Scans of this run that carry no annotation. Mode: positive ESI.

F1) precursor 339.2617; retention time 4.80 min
81.0746 <2>
95.0901 <3>
105.0736 <2>
107.0895 <3>
109.1055 <3>
110.0774 <3>
119.0891 <3>
121.1034 <4>
133.1050 <2>
135.0846 <3>
137.0633 <20>
138.0675 <3>
143.0762 <3>
144.0848 <100>
145.0888 <13>
147.1247 <3>
159.1210 <4>
161.1029 <4>

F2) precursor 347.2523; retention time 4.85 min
81.0752 <14>
93.0757 <11>
95.0902 <19>
107.0899 <17>
109.1058 <20>
119.0899 <10>
121.1050 <21>
123.1208 <10>
133.1054 <18>
135.1209 <14>
145.1043 <15>
147.1210 <18>
173.1358 <11>
180.1071 <10>
247.2091 <13>
265.2207 <16>
275.2042 <47>
293.2138 <100>

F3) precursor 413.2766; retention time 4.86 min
109.1053 <34>
126.0965 <33>
133.1047 <33>
145.1053 <37>
147.1214 <58>
149.1378 <42>
157.1066 <35>
159.1209 <60>
161.1363 <33>
184.0973 <55>
189.1343 <44>
197.1342 <33>
199.1519 <42>
345.1903 <32>
379.2963 <32>
393.2279 <69>
397.3143 <40>
411.2369 <100>

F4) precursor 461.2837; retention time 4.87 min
389.2534 <100>
390.2571 <21>
391.2601 <3>

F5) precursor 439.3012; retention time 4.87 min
85.0335 <57>
103.0804 <10>
123.0482 <100>
124.0521 <10>
131.0748 <49>
137.0642 <11>
144.1069 <16>
163.0802 <15>
177.0949 <6>
249.1876 <27>
277.1827 <98>
278.1860 <17>
301.1848 <5>
379.2139 <22>
380.2171 <6>
382.3215 <6>
419.2454 <8>
437.2642 <7>

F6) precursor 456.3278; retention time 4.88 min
103.0799 <6>
117.0960 <3>
131.0746 <39>
132.0784 <3>
189.1166 <3>
389.2534 <100>
454.3326 <2>

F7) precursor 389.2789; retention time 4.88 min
107.0899 <27>
109.1063 <27>
119.0903 <34>
133.1049 <44>
135.1213 <33>
145.1046 <37>
147.1203 <46>
157.1057 <29>
159.1207 <46>
161.1371 <31>
173.1358 <33>
185.1369 <28>
197.1369 <29>
211.1513 <28>
213.1681 <26>
353.2488 <58>
355.2645 <100>
371.2585 <44>

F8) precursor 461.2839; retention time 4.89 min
389.2531 <100>
390.2564 <23>
391.2586 <3>

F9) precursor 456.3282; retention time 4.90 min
103.0798 <7>
131.0745 <36>
132.0785 <3>
189.1146 <2>
389.2526 <100>

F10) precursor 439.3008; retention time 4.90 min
59.0578 <5>
85.0337 <27>
103.0799 <23>
117.0952 <8>
123.0487 <34>
131.0746 <100>
132.0776 <10>
137.0636 <20>
144.0481 <9>
144.1069 <6>
163.0784 <8>
189.1156 <5>
231.1190 <5>
249.1870 <17>
277.1826 <35>
278.1860 <5>
379.2150 <7>
382.3227 <8>

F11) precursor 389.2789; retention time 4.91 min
119.0899 <28>
121.1055 <25>
133.1053 <37>
145.1054 <30>
147.1210 <39>
157.1040 <24>
159.1210 <45>
161.1363 <25>
171.1206 <19>
197.1353 <28>
199.1519 <27>
211.1513 <30>
227.1462 <21>
335.2379 <25>
353.2494 <100>
354.2523 <29>
355.2667 <34>
371.2610 <49>

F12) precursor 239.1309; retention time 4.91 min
105.0431 <23>
112.9943 <12>
114.0466 <14>
115.0101 <7>
125.0589 <24>
131.0061 <14>
133.0225 <31>
133.0551 <8>
134.0634 <35>
145.0747 <18>
151.0329 <29>
154.0809 <100>
173.0527 <6>
174.0940 <84>
189.0481 <10>
191.0625 <35>
203.1153 <39>
209.0726 <24>

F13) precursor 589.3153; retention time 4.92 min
299.1419 <7>
333.1859 <5>
343.1675 <5>
346.1937 <11>
348.2086 <19>
349.2124 <6>
392.1993 <11>
405.2039 <6>
406.2130 <16>
421.2378 <19>
422.2402 <6>
447.2167 <7>
462.2040 <8>
463.2094 <7>
464.2191 <100>
465.2256 <87>
466.2318 <39>
467.2361 <8>

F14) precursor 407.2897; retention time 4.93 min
133.1054 <20>
145.1055 <27>
147.1214 <34>
157.1063 <25>
159.1207 <28>
163.1167 <23>
173.1370 <20>
185.1353 <25>
197.1346 <21>
211.1506 <23>
323.2385 <26>
335.2404 <33>
351.2324 <48>
353.2497 <100>
354.2549 <23>
369.2449 <43>
371.2596 <32>
387.2539 <20>

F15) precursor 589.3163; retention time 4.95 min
299.1417 <18>
301.1563 <4>
333.1867 <6>
343.1674 <9>
346.1940 <11>
348.2099 <22>
349.2130 <5>
392.1993 <14>
405.2066 <7>
406.2143 <18>
407.2177 <4>
421.2374 <21>
422.2422 <7>
447.2182 <7>
464.2197 <100>
465.2257 <88>
466.2337 <73>
467.2372 <16>

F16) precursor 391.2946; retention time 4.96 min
105.0748 <27>
107.0905 <27>
119.0901 <32>
121.1058 <19>
133.1052 <45>
145.1052 <27>
147.1209 <59>
159.1204 <35>
161.1368 <47>
199.1519 <19>
207.1415 <32>
213.1674 <24>
247.1731 <24>
261.1888 <27>
353.2519 <31>
355.2656 <100>
356.2687 <21>
373.2741 <30>

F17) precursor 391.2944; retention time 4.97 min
105.0740 <35>
107.0900 <41>
119.0895 <42>
121.1052 <29>
133.1056 <63>
135.1211 <28>
145.1052 <57>
147.1214 <81>
159.1210 <51>
161.1367 <68>
207.1413 <38>
211.1515 <32>
213.1676 <29>
247.1721 <33>
261.1877 <37>
353.2518 <51>
355.2651 <100>
373.2777 <37>

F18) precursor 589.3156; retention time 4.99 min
299.1413 <14>
333.1878 <5>
343.1670 <54>
344.1725 <16>
346.1937 <10>
348.2092 <16>
392.1988 <11>
405.2051 <7>
406.2133 <17>
421.2377 <19>
422.2440 <6>
447.2153 <6>
462.2036 <10>
463.2095 <13>
464.2200 <100>
465.2257 <86>
466.2337 <71>
467.2386 <16>

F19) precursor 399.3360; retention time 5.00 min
95.0910 <27>
105.0742 <20>
107.0896 <27>
109.1049 <27>
119.0892 <20>
133.1057 <26>
135.1211 <20>
145.1057 <49>
147.1225 <24>
159.1207 <38>
161.1383 <21>
171.1210 <28>
185.1373 <25>
199.1501 <32>
213.1688 <41>
227.1833 <29>
381.3162 <100>
382.3178 <22>

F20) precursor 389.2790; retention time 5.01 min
105.0750 <29>
107.0903 <27>
119.0903 <34>
121.1053 <31>
133.1064 <42>
145.1045 <39>
147.1204 <59>
157.1051 <33>
159.1202 <49>
161.1359 <44>
208.1732 <100>
210.0940 <48>
211.1502 <30>
266.1604 <47>
294.1570 <38>
353.2489 <64>
355.2654 <69>
371.2582 <36>

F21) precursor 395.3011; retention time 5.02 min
70.0706 <26>
147.0846 <57>
151.0796 <46>
163.0792 <51>
175.0794 <38>
175.1158 <25>
185.1011 <21>
189.0957 <25>
203.1110 <32>
227.1822 <26>
245.1932 <54>
255.1770 <31>
273.1882 <52>
330.2452 <95>
359.2718 <97>
360.2569 <48>
377.2817 <100>
378.2856 <21>

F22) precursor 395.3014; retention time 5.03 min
70.0711 <24>
147.0845 <60>
151.0798 <47>
157.1058 <23>
161.1006 <30>
163.0795 <54>
175.0798 <51>
175.1151 <32>
185.0984 <28>
203.1106 <28>
227.1826 <23>
245.1934 <60>
255.1777 <32>
273.1873 <50>
330.2453 <96>
359.2714 <80>
360.2573 <52>
377.2829 <100>

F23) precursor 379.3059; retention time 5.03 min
72.0866 <33>
81.0760 <27>
93.0748 <17>
95.0904 <29>
109.1057 <33>
125.0642 <19>
133.1055 <23>
147.1203 <25>
171.1207 <17>
194.1217 <20>
203.1812 <19>
245.1921 <30>
255.1774 <21>
344.2613 <66>
361.2892 <51>
362.2712 <100>
363.2739 <22>
377.2296 <18>

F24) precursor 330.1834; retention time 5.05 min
81.0746 <5>
93.0748 <4>
96.0493 <4>
107.0909 <6>
139.0249 <13>
141.1317 <10>
147.1211 <4>
161.1372 <5>
208.1742 <31>
209.1726 <5>
214.0354 <4>
224.1512 <5>
225.1339 <100>
226.1365 <11>
226.1836 <12>
244.1384 <5>
260.0411 <5>
270.1556 <5>

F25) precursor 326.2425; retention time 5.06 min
86.1016 <64>
91.0599 <14>
93.0750 <21>
105.0747 <12>
107.0906 <19>
117.0744 <11>
121.1053 <12>
131.0900 <24>
132.1060 <42>
133.1052 <56>
135.0855 <9>
135.1211 <25>
149.1368 <21>
151.1167 <18>
153.1324 <9>
159.1212 <24>
177.1309 <17>
324.2356 <100>

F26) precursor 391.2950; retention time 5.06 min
119.0901 <14>
121.1055 <16>
133.1054 <22>
135.1212 <25>
145.1054 <20>
147.1210 <30>
149.1365 <16>
159.1212 <60>
161.1368 <35>
173.1364 <23>
177.1317 <14>
185.1362 <14>
195.1414 <15>
199.1523 <19>
213.1675 <16>
337.2550 <17>
355.2660 <100>
356.2687 <26>

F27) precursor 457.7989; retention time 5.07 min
105.0738 <4>
107.0896 <7>
131.0747 <13>
133.1057 <7>
135.1217 <5>
147.1201 <7>
149.1010 <30>
159.1190 <6>
173.1381 <4>
175.1168 <6>
175.1537 <5>
355.2646 <16>
387.2372 <21>
389.2535 <100>
390.2553 <9>
431.2656 <5>
447.2472 <8>
449.2794 <4>

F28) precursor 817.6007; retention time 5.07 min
159.1210 <5>
161.1366 <2>
313.2191 <2>
319.2450 <2>
337.2555 <10>
338.2582 <3>
343.2652 <2>
355.2660 <100>
356.2692 <28>
357.2721 <3>
373.2765 <65>
374.2798 <19>
375.2825 <3>
391.2868 <4>

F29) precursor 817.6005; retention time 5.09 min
159.1210 <5>
161.1364 <3>
313.2195 <2>
319.2450 <2>
337.2556 <10>
338.2589 <3>
343.2658 <2>
353.2505 <2>
355.2661 <100>
356.2695 <27>
357.2727 <4>
371.2613 <2>
373.2766 <64>
374.2799 <19>
375.2823 <2>
391.2861 <3>

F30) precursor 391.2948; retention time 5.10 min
109.1062 <14>
119.0897 <14>
121.1057 <16>
131.0896 <13>
133.1054 <27>
135.1209 <24>
145.1052 <21>
147.1210 <34>
149.1369 <17>
159.1213 <60>
161.1366 <34>
173.1367 <22>
185.1360 <16>
199.1520 <18>
213.1668 <17>
337.2549 <20>
355.2660 <100>
356.2695 <26>

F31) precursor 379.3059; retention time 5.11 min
135.0847 <15>
147.0845 <41>
151.0794 <26>
161.1003 <21>
163.0795 <40>
175.0795 <36>
175.1157 <24>
185.0997 <16>
203.1102 <19>
227.1827 <19>
245.1931 <36>
255.1773 <21>
273.1882 <38>
290.2144 <16>
344.2612 <100>
345.2650 <19>
361.2875 <95>
362.2901 <18>

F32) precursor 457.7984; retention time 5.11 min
85.0341 <8>
93.0743 <8>
95.0910 <8>
109.1053 <15>
137.0999 <18>
149.1003 <46>
159.1196 <20>
161.1362 <9>
273.1882 <8>
355.2655 <27>
363.2156 <17>
387.2381 <12>
389.2533 <100>
431.2717 <8>
447.2447 <12>
448.2469 <9>
455.2623 <26>
456.2583 <9>

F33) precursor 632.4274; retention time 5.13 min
131.0750 <16>
159.1212 <12>
161.1374 <7>
337.2547 <14>
353.2506 <9>
355.2654 <100>
356.2686 <27>
373.2774 <32>
374.2795 <8>
429.2338 <11>
445.2296 <14>
447.2435 <33>
448.2479 <7>
463.2401 <14>
465.2547 <60>
466.2565 <17>
481.2497 <20>
483.2635 <8>

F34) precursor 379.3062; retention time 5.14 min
135.0847 <16>
147.0847 <47>
151.0794 <31>
157.1052 <17>
161.1001 <23>
163.0798 <42>
175.0790 <40>
175.1159 <27>
185.0996 <18>
203.1101 <18>
227.1830 <18>
245.1931 <40>
255.1773 <20>
273.1879 <40>
344.2611 <100>
345.2647 <20>
361.2876 <94>
362.2891 <22>

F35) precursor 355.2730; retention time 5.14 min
143.0899 <83>
145.1054 <100>
147.1212 <44>
157.1055 <64>
159.1207 <92>
171.1203 <43>
183.1209 <49>
185.1366 <70>
199.1520 <69>
209.1359 <51>
225.1668 <52>
227.1471 <53>
235.1505 <57>
245.1570 <65>
253.1615 <43>
271.1725 <50>
297.1873 <48>
353.2497 <46>

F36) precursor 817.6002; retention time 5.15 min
159.1207 <4>
245.1566 <6>
271.1724 <8>
335.2399 <11>
336.2426 <4>
337.2548 <11>
338.2587 <3>
353.2500 <46>
354.2532 <15>
355.2657 <100>
356.2691 <26>
371.2604 <25>
372.2632 <8>
373.2761 <74>
374.2794 <20>
389.2708 <17>
390.2747 <6>
391.2856 <6>

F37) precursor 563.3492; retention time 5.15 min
85.0336 <15>
121.1060 <7>
126.0263 <38>
135.1206 <10>
144.1051 <13>
149.1364 <4>
162.1170 <5>
259.2097 <5>
277.2195 <32>
278.2225 <7>
361.2380 <7>
379.2507 <9>
384.2227 <7>
402.2324 <10>
437.3395 <14>
438.3245 <100>
439.3266 <35>
561.3336 <8>

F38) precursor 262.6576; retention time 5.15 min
93.0745 <15>
119.0898 <15>
143.0893 <13>
145.1037 <14>
147.1222 <12>
159.1207 <15>
173.0948 <27>
176.0816 <12>
182.0989 <21>
191.1071 <32>
199.0687 <12>
200.1107 <22>
205.1097 <25>
214.1148 <63>
217.0781 <15>
223.1205 <100>
232.1264 <91>
241.1300 <39>

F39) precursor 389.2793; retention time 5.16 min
133.1056 <35>
135.1208 <22>
145.1057 <33>
147.1209 <28>
157.1056 <32>
159.1210 <48>
175.1157 <23>
197.1360 <26>
199.1519 <29>
225.1672 <23>
227.1467 <26>
245.1564 <25>
317.2294 <27>
335.2396 <82>
353.2498 <100>
354.2528 <22>
355.2649 <43>
371.2603 <31>

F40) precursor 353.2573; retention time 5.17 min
143.0895 <92>
145.1056 <100>
157.1051 <68>
159.1211 <43>
169.1055 <44>
183.1203 <53>
185.1366 <65>
199.1518 <52>
209.1367 <69>
225.1670 <65>
227.1465 <58>
235.1518 <72>
245.1568 <77>
253.1618 <52>
271.1725 <61>
297.1882 <64>
317.2291 <46>
335.2385 <43>

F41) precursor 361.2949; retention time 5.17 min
72.0874 <12>
81.0755 <15>
135.0845 <13>
147.0843 <32>
151.0796 <19>
157.1059 <15>
161.1003 <15>
163.0797 <25>
171.1213 <14>
175.0802 <18>
175.1150 <13>
185.0984 <14>
245.1936 <14>
273.1880 <18>
324.2929 <100>
325.2950 <22>
341.3192 <43>
344.2612 <27>

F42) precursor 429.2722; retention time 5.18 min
95.0894 <24>
107.0910 <33>
119.0884 <35>
121.1064 <29>
133.1057 <43>
145.1046 <24>
147.1217 <32>
157.1049 <29>
159.1207 <56>
161.1360 <42>
213.1670 <32>
335.2422 <26>
353.2502 <100>
354.2520 <33>
355.2658 <64>
371.2605 <45>
413.3067 <35>
427.2183 <89>

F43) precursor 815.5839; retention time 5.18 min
245.1566 <9>
271.1721 <9>
335.2396 <20>
336.2422 <5>
337.2545 <11>
353.2502 <97>
354.2534 <26>
355.2656 <100>
356.2690 <25>
371.2606 <68>
372.2636 <20>
373.2763 <80>
374.2796 <20>
389.2712 <60>
390.2739 <18>
391.2838 <7>
407.2819 <30>
408.2845 <8>

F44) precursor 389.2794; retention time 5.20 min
107.0902 <24>
133.1053 <38>
135.1213 <28>
145.1052 <38>
147.1214 <37>
157.1050 <25>
159.1208 <64>
161.1366 <33>
185.1370 <25>
199.1522 <38>
213.1671 <26>
227.1470 <26>
245.1571 <26>
335.2401 <69>
353.2503 <100>
354.2547 <28>
355.2653 <89>
371.2601 <41>

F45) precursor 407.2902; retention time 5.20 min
145.1051 <17>
147.1209 <21>
157.1054 <16>
159.1206 <17>
197.1367 <18>
199.1516 <28>
211.1519 <16>
213.1671 <49>
227.1465 <20>
231.1782 <17>
243.1415 <32>
245.1554 <18>
307.2456 <35>
325.2560 <26>
335.2396 <34>
353.2498 <100>
354.2528 <28>
371.2602 <44>

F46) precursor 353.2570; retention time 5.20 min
133.1057 <32>
143.0893 <63>
145.1046 <100>
157.1042 <54>
159.1210 <58>
161.1366 <36>
171.1213 <37>
179.0379 <60>
183.1199 <48>
185.1369 <48>
197.1359 <43>
199.1508 <51>
209.1360 <50>
225.1668 <45>
235.1531 <48>
245.1574 <54>
271.1728 <46>
297.1892 <45>

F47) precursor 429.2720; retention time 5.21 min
85.0333 <94>
109.1057 <23>
121.1059 <39>
133.1056 <37>
135.1211 <44>
137.1012 <30>
144.1047 <33>
145.1046 <25>
147.1213 <40>
159.1208 <54>
161.1362 <32>
213.1656 <27>
231.1761 <29>
249.1875 <100>
351.2195 <24>
353.2487 <22>
355.2639 <49>
427.2482 <22>

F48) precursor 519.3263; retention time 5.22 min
447.2947 <100>
448.2981 <25>
449.3006 <4>

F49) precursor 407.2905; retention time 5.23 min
107.0905 <21>
145.1053 <23>
147.1208 <30>
159.1201 <24>
185.1340 <18>
197.1366 <28>
199.1507 <31>
211.1525 <20>
213.1677 <53>
227.1469 <19>
243.1436 <20>
245.1543 <24>
307.2445 <32>
325.2554 <33>
335.2390 <30>
353.2492 <100>
354.2520 <23>
371.2596 <38>

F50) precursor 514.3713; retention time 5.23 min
103.0799 <15>
112.1161 <3>
117.0955 <5>
131.0744 <78>
132.0777 <6>
146.1012 <2>
175.1371 <4>
189.1167 <5>
259.1831 <11>
287.1794 <3>
447.2949 <100>

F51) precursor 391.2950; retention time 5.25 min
105.0745 <17>
107.0902 <10>
121.1057 <13>
131.0894 <13>
133.1054 <27>
135.1211 <18>
145.1049 <20>
147.1208 <23>
159.1211 <71>
161.1366 <22>
173.1364 <20>
195.1416 <12>
199.1516 <19>
213.1669 <16>
337.2552 <24>
355.2655 <100>
356.2692 <26>
373.2760 <16>

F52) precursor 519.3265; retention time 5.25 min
447.2943 <100>
448.2979 <25>
449.2990 <4>

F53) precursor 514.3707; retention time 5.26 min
103.0801 <15>
112.1161 <6>
117.0952 <4>
131.0744 <71>
132.0781 <5>
146.1018 <4>
175.1359 <2>
189.1158 <5>
259.1837 <22>
260.1872 <3>
287.1783 <8>
447.2942 <100>

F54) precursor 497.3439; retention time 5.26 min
103.0798 <20>
117.0945 <6>
126.0273 <3>
131.0744 <100>
132.0773 <5>
135.1217 <4>
147.1201 <5>
149.0996 <22>
149.1384 <3>
159.1203 <7>
175.1198 <5>
189.1304 <8>
355.2650 <5>
447.2498 <4>
448.2460 <4>
464.2805 <3>
466.3223 <5>
495.2888 <5>

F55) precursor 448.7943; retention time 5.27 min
124.0787 <12>
133.1046 <7>
135.1212 <6>
140.1115 <14>
145.1062 <9>
147.1194 <8>
159.1206 <19>
161.1359 <8>
195.1420 <7>
353.2511 <6>
355.2648 <28>
356.2677 <8>
411.2228 <7>
429.2329 <36>
430.2390 <10>
445.2275 <9>
446.2705 <10>
447.2437 <100>

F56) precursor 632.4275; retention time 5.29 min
161.1381 <10>
337.2553 <13>
353.2505 <19>
355.2660 <100>
356.2687 <32>
371.2603 <18>
373.2756 <36>
409.2526 <10>
419.2667 <10>
429.2320 <15>
445.2263 <14>
446.2832 <11>
447.2435 <68>
448.2479 <19>
463.2374 <19>
465.2552 <36>
466.2588 <13>
483.2598 <13>

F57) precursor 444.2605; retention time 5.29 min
109.1057 <9>
122.0647 <12>
124.0793 <12>
133.1060 <11>
135.1217 <10>
138.0956 <100>
139.0985 <15>
140.1110 <22>
147.1194 <10>
148.0646 <11>
149.0990 <9>
159.1206 <16>
161.1367 <11>
207.1526 <20>
251.1785 <49>
252.1851 <12>
355.2632 <14>
429.2316 <16>

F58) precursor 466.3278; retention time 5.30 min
85.0341 <43>
123.0485 <90>
124.0512 <9>
144.1061 <13>
159.1209 <12>
277.2191 <18>
305.2143 <100>
306.2182 <23>
355.2651 <23>
407.2444 <18>
408.2462 <6>
419.2639 <6>
429.2332 <22>
437.2787 <6>
446.2808 <15>
446.7845 <6>
447.2433 <90>
448.2475 <17>

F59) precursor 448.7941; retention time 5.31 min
107.0895 <7>
109.1059 <9>
133.1046 <10>
145.1058 <7>
147.1207 <11>
149.1372 <7>
159.1211 <14>
161.1357 <8>
199.1525 <7>
253.1984 <9>
355.2644 <26>
356.2656 <8>
373.2749 <8>
429.2323 <31>
430.2344 <7>
445.2300 <7>
446.2789 <9>
447.2437 <100>

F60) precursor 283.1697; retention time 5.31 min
95.0910 <17>
105.0751 <21>
107.0909 <12>
109.1053 <9>
119.0898 <13>
131.0891 <9>
133.1039 <11>
147.1216 <12>
159.1208 <20>
161.1369 <12>
190.0966 <11>
196.0967 <10>
200.1171 <15>
206.1187 <27>
215.1233 <68>
224.1283 <100>
233.1328 <28>
271.1207 <11>

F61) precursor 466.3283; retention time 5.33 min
85.0336 <48>
123.0483 <100>
124.0517 <7>
135.1210 <5>
144.1056 <13>
159.1200 <6>
163.0789 <6>
277.2183 <22>
278.2213 <6>
305.2140 <87>
306.2180 <19>
355.2639 <12>
407.2439 <17>
408.2471 <7>
429.2330 <14>
446.2776 <6>
447.2433 <47>
448.2463 <11>

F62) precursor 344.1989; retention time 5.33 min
81.0750 <5>
95.0905 <10>
96.0501 <7>
107.0914 <9>
109.1051 <7>
133.1041 <6>
137.1363 <5>
139.0256 <13>
155.1470 <12>
187.0395 <24>
188.0454 <7>
222.1880 <39>
223.1754 <6>
239.1499 <100>
240.1531 <11>
240.1995 <12>
280.1786 <7>
344.1942 <5>

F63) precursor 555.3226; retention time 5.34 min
85.0336 <55>
105.0744 <23>
119.0897 <43>
122.0318 <33>
130.0541 <100>
130.0915 <26>
133.1054 <29>
144.1061 <54>
160.0474 <19>
164.0415 <38>
183.0683 <17>
189.1671 <91>
243.1483 <22>
333.2082 <62>
392.2815 <19>
394.2984 <20>
426.2699 <17>
553.2929 <29>

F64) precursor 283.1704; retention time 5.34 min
93.0747 <12>
105.0746 <16>
107.0903 <17>
119.0893 <12>
143.0596 <15>
159.1211 <18>
161.1371 <12>
181.0925 <13>
187.1098 <14>
190.0981 <15>
196.0963 <19>
200.1174 <14>
203.1055 <15>
206.1178 <40>
215.1225 <80>
223.1201 <14>
224.1282 <100>
233.1328 <28>

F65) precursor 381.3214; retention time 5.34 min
72.0882 <10>
131.0902 <10>
135.0849 <17>
147.0839 <9>
149.1009 <11>
151.0792 <45>
163.0794 <44>
165.0956 <10>
175.1168 <12>
247.2101 <14>
257.1929 <14>
275.2031 <36>
276.2071 <9>
292.2302 <30>
346.2757 <89>
347.2785 <23>
363.3030 <100>
364.3062 <18>

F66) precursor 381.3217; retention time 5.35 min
72.0865 <11>
131.0914 <8>
135.0843 <20>
147.0845 <11>
149.0997 <15>
151.0795 <59>
163.0790 <50>
165.0946 <12>
175.1160 <16>
229.1983 <10>
247.2086 <16>
257.1912 <11>
275.2032 <38>
292.2288 <33>
346.2764 <100>
347.2798 <26>
363.3027 <93>
364.3051 <21>

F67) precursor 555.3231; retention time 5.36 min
85.0340 <57>
91.0598 <18>
105.0747 <18>
119.0899 <39>
122.0307 <34>
130.0539 <100>
130.0903 <25>
133.1055 <32>
144.1058 <59>
160.0476 <22>
162.0259 <15>
164.0418 <32>
189.1673 <78>
190.1707 <16>
243.1507 <17>
333.2092 <47>
426.2692 <18>
553.2924 <20>

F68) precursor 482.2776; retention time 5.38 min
86.1018 <24>
120.0851 <9>
132.0854 <12>
158.1008 <40>
160.0800 <15>
169.1383 <21>
176.1109 <100>
177.1133 <17>
188.1474 <43>
245.1676 <20>
279.1741 <12>
289.1943 <82>
290.1972 <20>
317.1853 <15>
335.1917 <37>
335.2401 <10>
353.2039 <25>
353.2502 <8>

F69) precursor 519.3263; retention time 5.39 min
142.9438 <2>
159.1220 <2>
425.3051 <2>
445.2798 <28>
446.2822 <7>
447.2953 <100>
448.2980 <24>
449.3026 <5>
516.3338 <4>
517.3015 <42>
517.3499 <14>

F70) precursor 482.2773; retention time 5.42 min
75.0319 <22>
86.1012 <24>
158.1011 <45>
160.0802 <18>
162.1144 <18>
169.1393 <26>
176.1106 <100>
188.1465 <44>
241.1575 <33>
245.1674 <22>
289.1946 <73>
290.1974 <20>
317.1879 <17>
335.1933 <78>
337.2543 <18>
353.2030 <51>
353.2490 <19>
480.3188 <16>

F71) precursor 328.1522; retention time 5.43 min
208.1045 <22>
209.1104 <19>
215.1123 <20>
217.1132 <10>
227.1130 <10>
229.1065 <20>
238.1146 <87>
239.1166 <14>
245.1230 <30>
246.1265 <18>
247.1193 <16>
257.1235 <11>
258.1343 <10>
259.1203 <29>
268.1249 <100>
269.1289 <13>
275.1317 <29>
298.1334 <65>

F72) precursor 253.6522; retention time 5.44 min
105.0727 <19>
107.0891 <20>
115.9845 <18>
119.0902 <25>
143.0889 <19>
144.0949 <21>
145.1064 <38>
147.1213 <21>
159.1212 <21>
170.0822 <38>
171.1198 <18>
193.0424 <18>
196.0971 <21>
203.1044 <18>
206.1182 <35>
217.0788 <20>
224.1289 <100>
233.1343 <22>

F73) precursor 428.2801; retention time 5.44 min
85.0338 <6>
107.0902 <6>
133.1057 <6>
145.1055 <8>
147.1212 <12>
159.1209 <9>
161.1368 <11>
199.1522 <6>
213.1673 <10>
245.1579 <7>
247.1731 <15>
261.1874 <9>
337.2563 <7>
355.2661 <100>
356.2691 <25>
373.2769 <34>
374.2787 <8>
411.2234 <15>

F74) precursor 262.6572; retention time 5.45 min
97.9729 <22>
105.0754 <27>
107.0898 <25>
144.0964 <18>
145.1067 <18>
147.1217 <18>
149.0998 <24>
159.1204 <21>
169.0735 <25>
170.0826 <41>
183.0891 <19>
196.0993 <17>
203.0641 <17>
203.1061 <16>
206.1185 <31>
215.1217 <36>
224.1289 <100>
233.1334 <25>

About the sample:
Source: Mus musculus
Instrument: impact
Preparation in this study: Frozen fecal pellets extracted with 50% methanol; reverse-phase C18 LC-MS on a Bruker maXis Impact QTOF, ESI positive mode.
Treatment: uninfected control
Latitude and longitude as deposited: 32.84 N, 117.26 W
Material: feces
Health: healthy
Infection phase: post
Extract: 50% methanol
Time: day 21 post-infection
Method: LC-MS C18 positive ESI, maXis Impact
Repository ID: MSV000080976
